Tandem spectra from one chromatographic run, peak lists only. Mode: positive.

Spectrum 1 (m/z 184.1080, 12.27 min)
67.041 (5), 68.050 (14), 70.065 (6), 82.065 (4), 83.060 (7), 90.055 (7), 95.060 (22), 97.076 (4), 109.076 (80), 110.084 (100), 111.092 (9), 123.091 (25), 129.066 (36), 130.051 (12), 132.077 (22), 139.086 (7), 140.118 (34), 142.074 (5), 146.092 (7), 150.077 (9), 156.076 (16), 160.108 (15), 184.108 (94)

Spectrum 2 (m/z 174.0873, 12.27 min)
60.056 (5), 68.050 (11), 69.033 (4), 70.065 (53), 71.049 (9), 84.044 (4), 86.060 (5), 114.055 (100), 174.088 (21)

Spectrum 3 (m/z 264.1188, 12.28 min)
73.028 (6), 90.055 (42), 132.077 (100), 264.120 (68)

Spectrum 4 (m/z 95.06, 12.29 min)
53.998 (100), 54.034 (56), 68.050 (14), 95.060 (100)

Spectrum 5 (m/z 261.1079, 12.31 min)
56.050 (4), 83.060 (100), 129.065 (100), 132.065 (3), 160.076 (4), 176.991 (5), 202.088 (4), 219.998 (4), 261.109 (19)

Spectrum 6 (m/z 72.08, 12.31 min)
55.055 (44), 56.050 (2), 57.057 (23), 72.081 (100)

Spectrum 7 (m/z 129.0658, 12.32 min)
56.050 (12), 83.060 (100), 129.065 (21)

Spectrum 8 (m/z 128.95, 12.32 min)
56.050 (11), 83.060 (100)

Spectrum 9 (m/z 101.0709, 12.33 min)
56.050 (31), 59.061 (100), 60.044 (10), 84.045 (83), 101.071 (4)

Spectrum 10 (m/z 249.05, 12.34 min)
58.995 (52), 85.010 (4), 86.989 (9), 88.039 (5), 100.021 (63), 116.017 (25), 128.953 (17), 144.011 (5), 146.027 (20), 151.094 (5), 162.022 (10), 191.042 (6), 203.047 (100), 249.054 (5)

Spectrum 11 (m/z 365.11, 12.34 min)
50.970 (5), 58.090 (5), 108.920 (7), 129.050 (7), 185.043 (39), 203.052 (100), 249.954 (7)

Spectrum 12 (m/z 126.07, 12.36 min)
81.045 (18), 95.024 (14), 109.040 (32), 109.076 (7), 126.066 (100)

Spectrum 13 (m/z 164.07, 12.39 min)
62.982 (5), 82.014 (6), 100.024 (100), 118.035 (86), 123.041 (14), 141.051 (12), 146.082 (4)

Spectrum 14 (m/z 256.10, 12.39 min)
72.022 (4), 86.035 (4), 96.056 (5), 98.059 (4), 108.056 (4), 110.035 (4), 121.027 (4), 127.162 (4), 164.058 (8), 165.064 (100), 166.071 (15), 178.072 (6), 179.080 (32), 192.088 (9), 193.132 (6), 195.077 (7), 196.083 (6), 208.084 (38), 238.093 (46), 256.104 (34)

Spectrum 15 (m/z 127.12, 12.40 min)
58.065 (12), 84.081 (100), 127.123 (10)

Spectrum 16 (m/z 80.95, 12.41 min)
53.998 (27), 54.034 (100), 80.948 (17)

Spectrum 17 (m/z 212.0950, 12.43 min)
53.002 (2), 58.065 (14), 59.050 (3), 70.065 (1), 72.081 (11), 88.075 (4), 90.091 (9), 123.011 (13), 168.068 (4), 212.096 (100)

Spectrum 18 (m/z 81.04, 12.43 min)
53.998 (36), 54.034 (100)

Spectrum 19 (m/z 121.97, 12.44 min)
58.065 (40), 61.011 (11), 80.948 (100), 95.060 (38)

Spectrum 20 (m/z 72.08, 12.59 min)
55.055 (43), 57.057 (22), 72.081 (100)

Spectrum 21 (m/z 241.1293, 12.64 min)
56.050 (4), 69.033 (4), 81.045 (4), 83.060 (26), 86.060 (10), 93.045 (18), 95.060 (20), 110.072 (100), 125.108 (4), 156.078 (43), 170.093 (12), 171.111 (4), 224.102 (23), 241.128 (9)

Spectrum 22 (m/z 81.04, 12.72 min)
50.072 (4), 53.998 (42), 54.034 (100)

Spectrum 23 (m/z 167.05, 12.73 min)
108.011 (22), 126.022 (100)

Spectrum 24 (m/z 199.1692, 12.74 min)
53.003 (10), 55.055 (14), 69.070 (100), 111.116 (64)

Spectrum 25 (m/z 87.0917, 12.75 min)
53.039 (12), 70.065 (100), 87.092 (17)

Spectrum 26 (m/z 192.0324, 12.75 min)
57.987 (3), 58.995 (71), 86.989 (16), 88.039 (21), 100.021 (41), 102.985 (4), 105.001 (18), 146.027 (100), 152.891 (3), 192.032 (22)

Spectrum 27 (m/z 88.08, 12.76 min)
68.050 (4), 70.065 (100), 71.049 (4), 71.068 (3)

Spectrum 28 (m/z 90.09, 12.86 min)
70.065 (11), 72.081 (100), 90.091 (56)

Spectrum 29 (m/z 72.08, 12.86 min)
55.055 (45), 56.050 (2), 57.057 (25), 72.081 (100)

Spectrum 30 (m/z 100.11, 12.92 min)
55.054 (39), 72.081 (25), 82.065 (4), 83.085 (23), 100.112 (100)

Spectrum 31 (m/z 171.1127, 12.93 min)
55.054 (11), 57.057 (9), 72.045 (21), 72.080 (3), 84.081 (4), 89.071 (11), 97.071 (3), 100.112 (8), 108.080 (10), 111.092 (4), 113.107 (4), 125.091 (16), 125.108 (100), 154.087 (3), 171.113 (78)

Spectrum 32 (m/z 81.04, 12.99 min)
53.998 (23), 54.034 (100)

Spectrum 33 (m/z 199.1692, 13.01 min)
53.002 (8), 55.054 (16), 69.070 (100), 83.085 (4), 111.116 (74)

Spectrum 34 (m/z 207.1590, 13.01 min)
55.055 (13), 57.070 (34), 89.060 (100), 94.125 (4), 101.095 (15), 107.070 (7), 133.086 (10), 151.096 (8), 165.113 (8), 207.159 (5)

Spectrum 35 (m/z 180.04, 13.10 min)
56.965 (100), 97.991 (10), 105.034 (14), 116.002 (15)

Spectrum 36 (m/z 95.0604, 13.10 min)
53.998 (94), 54.034 (42), 68.050 (18), 95.060 (100)

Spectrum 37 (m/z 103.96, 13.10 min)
58.065 (74), 62.982 (100), 63.096 (4), 86.060 (7)

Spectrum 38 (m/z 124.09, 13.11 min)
83.061 (27), 102.865 (5), 124.086 (100)

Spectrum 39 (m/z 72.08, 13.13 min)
55.055 (39), 56.050 (4), 57.057 (20), 72.081 (100)

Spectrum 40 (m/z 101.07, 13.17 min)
59.061 (100), 60.045 (11), 101.070 (4)

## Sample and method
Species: Homo sapiens
Acquired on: Q Exactive
Material: urine
Extract: chloroform/methanol/water (1:3:1)
Method: pHILIC, Q Exactive, positive mode MS/MS
Smoking: NonSmoker
Clinical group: resistant hypertension patients
Data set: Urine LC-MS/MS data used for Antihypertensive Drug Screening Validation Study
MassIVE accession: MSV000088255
